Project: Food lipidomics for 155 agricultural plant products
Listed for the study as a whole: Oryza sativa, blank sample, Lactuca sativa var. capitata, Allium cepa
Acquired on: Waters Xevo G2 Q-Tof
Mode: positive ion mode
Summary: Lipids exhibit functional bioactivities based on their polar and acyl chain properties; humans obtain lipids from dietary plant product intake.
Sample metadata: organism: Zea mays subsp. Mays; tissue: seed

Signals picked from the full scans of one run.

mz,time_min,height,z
893.7153,7.45,1.9e3,1
897.7362,7.45,1.3e3,-
715.5024,7.45,1.2e3,-
933.8014,7.45,1.1e3,-
1067.7949,7.45,1.0e3,-
395.3660,7.45,8.6e2,-
936.7109,7.47,2.0e3,-
935.7056,7.47,1.5e3,-
151.0974,7.47,8.3e2,-
114.0922,7.47,6.9e2,-
444.4031,7.50,7.5e2,-
736.6886,7.50,7.3e2,-
710.6457,7.52,8.9e2,-
651.4021,7.52,6.5e2,-
719.4581,7.52,5.9e2,-
758.5779,7.52,5.7e2,-
980.2713,7.53,1.5e3,-
542.4767,7.53,8.8e2,-
157.0860,7.53,8.7e2,-
906.8004,7.53,8.3e2,-
207.1642,7.53,7.2e2,-
195.1254,7.53,6.7e2,-
550.5551,7.53,6.4e2,-
896.7048,7.53,5.7e2,-
921.7448,7.55,1.8e3,-
986.8135,7.55,1.1e3,-
937.7280,7.55,1.1e3,1
420.3294,7.55,1.0e3,-
867.7026,7.55,7.4e2,-
207.1560,7.55,7.4e2,-
983.2767,7.55,7.0e2,-
922.7535,7.56,1.8e3,-
652.5664,7.56,1.6e3,-
251.1821,7.57,1.6e3,-
725.6757,7.57,1.5e3,-
867.7235,7.57,1.5e3,-
715.5128,7.57,1.1e3,-
539.4651,7.57,9.9e2,-
895.8039,7.59,1.6e3,-
708.6251,7.59,1.2e3,-
784.5770,7.59,1.1e3,-
752.6749,7.59,9.1e2,-
190.9584,7.60,1.6e3,-
708.6141,7.60,7.8e2,-
209.1182,7.60,7.6e2,-
229.1471,7.60,6.4e2,-
237.1666,7.62,7.1e2,-
920.3264,7.63,1.4e3,-
371.3124,7.63,1.0e3,-
935.7099,7.63,9.4e2,-
961.8399,7.63,9.3e2,1
919.7376,7.63,8.7e2,-
902.7716,7.63,8.4e2,-
895.8310,7.63,8.2e2,-
941.7669,7.63,6.9e2,-
921.3053,7.64,1.8e3,1
169.0864,7.64,1.2e3,-
740.6669,7.64,1.1e3,-
857.7285,7.64,6.8e2,-
951.7832,7.64,6.7e2,-
260.1517,7.64,5.9e2,-
428.3806,7.64,5.9e2,-
906.7658,7.66,1.4e3,1
913.6594,7.66,1.3e3,1
171.0998,7.66,1.2e3,-
903.7828,7.66,1.1e3,-
920.2862,7.66,1.0e3,-
205.0869,7.66,9.2e2,-
961.8518,7.66,8.5e2,-
293.1731,7.66,6.1e2,-
905.7938,7.68,1.1e3,-
171.1510,7.68,8.3e2,-
255.1613,7.68,8.0e2,-
1043.8151,7.69,2.0e3,1
227.1309,7.69,1.4e3,-
420.3237,7.69,1.3e3,-
937.7410,7.69,1.2e3,-
930.8107,7.69,1.0e3,-
945.8449,7.69,8.8e2,-
185.0825,7.69,5.6e2,-
946.7306,7.71,1.3e3,-
923.7365,7.71,7.7e2,-
371.3176,7.72,9.0e2,-
130.1590,7.72,7.8e2,-
778.6865,7.72,6.6e2,1
906.8184,7.72,5.5e2,-
854.7258,7.74,2.1e3,-
932.8190,7.74,2.0e3,-
896.7500,7.74,1.9e3,-
129.1028,7.74,1.6e3,-
740.6798,7.74,1.4e3,1
937.7157,7.74,1.4e3,-
1069.8189,7.74,1.2e3,1
904.8009,7.74,1.0e3,-
185.1173,7.74,7.5e2,-
171.1046,7.74,7.0e2,-
691.5180,7.75,1.1e3,-
183.0986,7.75,7.3e2,-
540.4691,7.75,6.2e2,-
237.1681,7.75,6.1e2,-
195.1212,7.77,1.2e3,-
444.4005,7.77,7.5e2,-
933.8355,7.77,6.5e2,-
882.7421,7.77,5.5e2,-
690.4968,7.78,2.0e3,-
227.1274,7.78,1.4e3,-
399.3457,7.78,1.2e3,-
961.7983,7.78,5.7e2,-
195.1002,7.78,5.5e2,-
201.1141,7.78,5.5e2,-
183.1030,7.80,1.1e3,-
167.1062,7.80,7.2e2,-
226.1834,7.80,6.7e2,-
197.1193,7.80,6.4e2,-
213.1163,7.80,6.0e2,-
938.7325,7.80,6.0e2,-
139.0462,7.80,5.6e2,-
155.1104,7.80,5.6e2,-
193.1430,7.82,1.3e3,-
767.6873,7.82,1.2e3,-
695.4620,7.82,5.9e2,-
782.5668,7.82,5.6e2,-
190.9587,7.83,1.5e3,-
169.0869,7.83,1.4e3,-
922.8242,7.83,1.1e3,-
883.7613,7.83,1.1e3,-
889.6657,7.85,1.8e3,1
874.6979,7.85,1.5e3,1
420.3207,7.85,1.5e3,-
708.6238,7.85,1.2e3,1
255.1556,7.85,7.2e2,-
227.1292,7.86,1.2e3,-
171.1503,7.86,1.1e3,-
205.0846,7.86,9.0e2,-
293.1722,7.86,6.0e2,-
945.8232,7.88,1.7e3,-
708.6353,7.88,8.9e2,-
123.0814,7.88,8.8e2,-
941.7846,7.88,7.8e2,-
229.1441,7.88,6.2e2,-
164.9611,7.88,5.7e2,-
207.1629,7.88,5.7e2,-
754.6836,7.89,1.7e3,1
187.0989,7.89,5.7e2,-
449.3340,7.90,8.3e2,-
968.7832,7.90,8.2e2,-
965.7704,7.90,7.9e2,-
712.5027,7.90,6.7e2,-
1010.8426,7.93,2.2e3,1
938.7919,7.93,2.0e3,-
943.7865,7.93,1.1e3,-
983.8122,7.93,5.8e2,-
933.8203,7.95,1.6e3,-
970.8428,7.95,1.4e3,1
951.8002,7.95,1.1e3,-
975.8702,7.95,7.8e2,-
830.7196,7.95,7.3e2,-
960.8443,7.99,2.1e3,1
921.8004,7.99,1.6e3,-
877.6731,7.99,9.2e2,-
213.1145,7.99,5.4e2,-
427.3785,8.02,1.5e3,-
251.1843,8.02,1.5e3,-
887.7151,8.02,1.4e3,-
921.8469,8.02,1.4e3,-
195.1244,8.02,1.0e3,-
715.5040,8.02,9.2e2,-
444.4035,8.02,7.7e2,-
781.7043,8.02,7.4e2,-
129.1063,8.02,7.2e2,-
780.7082,8.05,1.8e3,1
949.7869,8.05,1.5e3,-
881.7164,8.05,1.5e3,-
948.7709,8.05,1.4e3,-
969.8113,8.05,9.1e2,-
211.1337,8.05,8.5e2,-
228.1967,8.07,1.7e3,-
279.1555,8.09,1.7e3,-
164.9573,8.09,8.9e2,-
806.7227,8.11,1.6e3,1
691.5086,8.11,1.2e3,-
714.5020,8.13,1.9e3,-
794.7173,8.20,1.8e3,1
945.8593,8.20,9.5e2,-
938.6462,8.20,9.1e2,-
953.8221,8.23,1.9e3,-
951.8068,8.23,9.5e2,-
985.8306,8.23,8.1e2,-
794.7318,8.26,1.4e3,1
149.9346,8.32,1.5e3,-
920.7949,8.32,6.5e2,-
942.8030,8.36,1.9e3,1
1002.9017,8.36,1.8e3,-
427.3770,8.36,1.6e3,-
808.7387,8.39,1.8e3,-
228.1965,8.39,1.8e3,-
922.7321,8.39,9.3e2,-
783.7349,8.39,6.8e2,-
947.8333,8.43,1.8e3,-
945.7995,8.49,5.6e2,-
